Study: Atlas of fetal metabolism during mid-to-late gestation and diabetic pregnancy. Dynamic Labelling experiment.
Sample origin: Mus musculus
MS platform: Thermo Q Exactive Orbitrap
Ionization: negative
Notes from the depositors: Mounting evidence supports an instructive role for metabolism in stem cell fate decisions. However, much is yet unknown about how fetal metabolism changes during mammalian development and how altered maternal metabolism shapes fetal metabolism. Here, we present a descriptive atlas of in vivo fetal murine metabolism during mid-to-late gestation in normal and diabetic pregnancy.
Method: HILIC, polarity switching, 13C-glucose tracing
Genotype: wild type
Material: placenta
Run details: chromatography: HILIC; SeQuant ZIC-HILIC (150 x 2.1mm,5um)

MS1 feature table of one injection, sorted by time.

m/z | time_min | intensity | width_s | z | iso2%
78.9655 | 1.26 | 7.8e3 | 20 | - | -
311.1129 | 1.26 | 7.4e3 | 33 | - | -
166.0466 | 1.31 | 3.9e4 | 69 | - | -
174.9534 | 1.31 | 1.5e4 | 56 | - | -
156.9428 | 1.31 | 9.9e3 | 43 | - | -
531.9815 | 1.31 | 9.3e3 | 46 | - | -
234.1570 | 1.31 | 8.9e3 | 43 | - | -
254.9057 | 1.31 | 7.5e3 | 53 | - | -
424.8681 | 1.31 | 7.5e3 | 26 | - | -
146.0710 | 1.31 | 7.3e3 | 33 | - | -
167.0525 | 1.37 | 2.9e4 | 23 | - | -
147.0663 | 1.37 | 9.7e3 | 33 | - | -
393.0314 | 1.37 | 8.1e3 | 30 | - | -
94.9761 | 1.37 | 7.9e3 | 40 | - | -
282.8991 | 1.37 | 7.8e3 | 23 | - | -
135.0549 | 1.37 | 7.4e3 | 30 | - | -
172.9566 | 1.42 | 2.2e5 | 60 | - | -
166.0472 | 1.42 | 2.6e4 | 16 | - | -
173.9561 | 1.42 | 2.6e4 | 53 | - | -
343.0622 | 1.42 | 2.2e4 | 36 | - | -
411.0883 | 1.42 | 1.3e4 | 46 | - | -
357.8828 | 1.42 | 9.2e3 | 23 | - | -
144.0553 | 1.42 | 8.9e3 | 16 | - | -
396.8638 | 1.42 | 8.8e3 | 33 | - | -
439.8744 | 1.42 | 8.3e3 | 76 | - | -
462.8532 | 1.42 | 8.0e3 | 46 | - | -
188.0916 | 1.48 | 8.6e3 | 66 | - | -
175.0606 | 1.48 | 8.4e3 | 59 | - | -
490.9930 | 1.48 | 8.4e3 | 46 | - | -
171.0106 | 1.48 | 7.9e3 | 26 | - | -
338.8942 | 1.48 | 7.8e3 | 36 | - | -
838.5578 | 1.64 | 2.2e5 | 15 | - | -
473.2810 | 1.64 | 1.2e5 | 13 | - | -
738.5055 | 1.69 | 2.6e5 | 9 | - | -
564.3423 | 1.69 | 2.1e5 | 12 | - | -
772.5238 | 1.69 | 1.8e5 | 18 | - | -
750.5421 | 1.69 | 1.7e5 | 21 | 1 | -
774.5394 | 1.69 | 1.6e5 | 15 | - | -
313.2372 | 1.69 | 1.3e5 | 18 | - | -
840.5369 | 1.74 | 2.5e5 | 14 | 1 | -
280.3165 | 1.74 | 2.2e5 | 11 | - | -
233.1536 | 1.74 | 2.1e5 | 15 | - | -
336.3264 | 1.74 | 1.9e5 | 15 | - | -
892.5675 | 1.74 | 1.9e5 | 18 | 1 | -
197.1535 | 1.74 | 1.8e5 | 11 | - | -
239.0589 | 1.74 | 1.8e5 | 12 | - | -
269.1387 | 1.74 | 1.7e5 | 11 | - | -
374.2438 | 1.74 | 1.6e5 | 18 | - | -
826.5581 | 1.74 | 1.6e5 | 21 | - | -
241.1799 | 1.74 | 1.4e5 | 17 | - | -
742.5367 | 1.74 | 1.4e5 | 18 | - | -
198.1123 | 1.74 | 9.4e4 | 17 | - | -
249.1484 | 1.74 | 9.2e4 | 31 | - | -
250.1438 | 1.74 | 8.6e4 | 24 | - | -
114.9348 | 1.74 | 8.5e4 | 24 | - | -
93.7301 | 1.74 | 6.7e4 | 17 | - | -
341.2436 | 1.79 | 2.6e5 | 11 | - | -
816.5369 | 1.79 | 2.5e5 | 14 | - | -
355.1670 | 1.79 | 2.2e5 | 11 | - | -
308.2226 | 1.79 | 2.2e5 | 11 | - | -
290.2123 | 1.79 | 2.2e5 | 9 | - | -
393.2150 | 1.79 | 2.1e5 | 11 | - | -
323.2327 | 1.79 | 2.1e5 | 11 | - | -
377.2199 | 1.79 | 1.7e5 | 12 | - | -
333.2066 | 1.79 | 1.7e5 | 11 | - | -
351.2173 | 1.79 | 1.6e5 | 18 | - | -
896.5978 | 1.79 | 1.6e5 | 21 | 1 | -
208.1330 | 1.79 | 1.5e5 | 11 | - | -
223.0271 | 1.79 | 1.4e5 | 18 | - | -
199.1326 | 1.79 | 1.2e5 | 21 | - | -
386.1807 | 1.79 | 1.1e5 | 21 | - | -
184.1330 | 1.79 | 1.1e5 | 18 | - | -
828.5727 | 1.79 | 1.1e5 | 17 | - | -
223.1330 | 1.79 | 8.5e4 | 14 | - | -
96.7332 | 1.79 | 7.3e4 | 21 | - | -
90.9518 | 1.79 | 7.0e4 | 21 | - | -
253.1437 | 1.83 | 1.9e5 | 9 | - | -
211.1329 | 1.83 | 1.8e5 | 14 | - | -
134.8932 | 1.83 | 1.7e5 | 24 | - | -
241.1435 | 1.83 | 8.5e4 | 9 | - | -
291.1991 | 1.83 | 8.3e4 | 24 | - | -
235.1694 | 1.83 | 6.4e4 | 27 | - | -
177.0908 | 1.88 | 2.5e5 | 9 | - | -
155.1063 | 1.88 | 2.1e5 | 15 | - | -
84.8413 | 1.88 | 8.1e4 | 12 | - | -
873.5997 | 1.88 | 7.2e4 | 24 | - | -
152.9942 | 1.93 | 2.5e5 | 12 | - | -
476.2766 | 1.93 | 2.2e5 | 12 | - | -
200.1280 | 1.93 | 2.0e5 | 15 | - | -
160.0964 | 1.93 | 1.9e5 | 16 | - | -
251.2010 | 1.93 | 1.7e5 | 21 | - | -
99.0437 | 1.93 | 1.4e5 | 16 | - | -
419.2556 | 1.93 | 1.3e5 | 12 | - | -
185.1171 | 1.93 | 1.2e5 | 15 | - | -
328.2482 | 1.93 | 1.2e5 | 21 | - | -
155.0699 | 1.93 | 9.5e4 | 19 | - | -
141.0907 | 1.93 | 8.3e4 | 23 | - | -
113.0594 | 1.93 | 4.8e4 | 74 | - | -
169.0856 | 1.93 | 4.7e4 | 22 | - | -
673.4785 | 1.93 | 4.6e4 | 19 | - | -
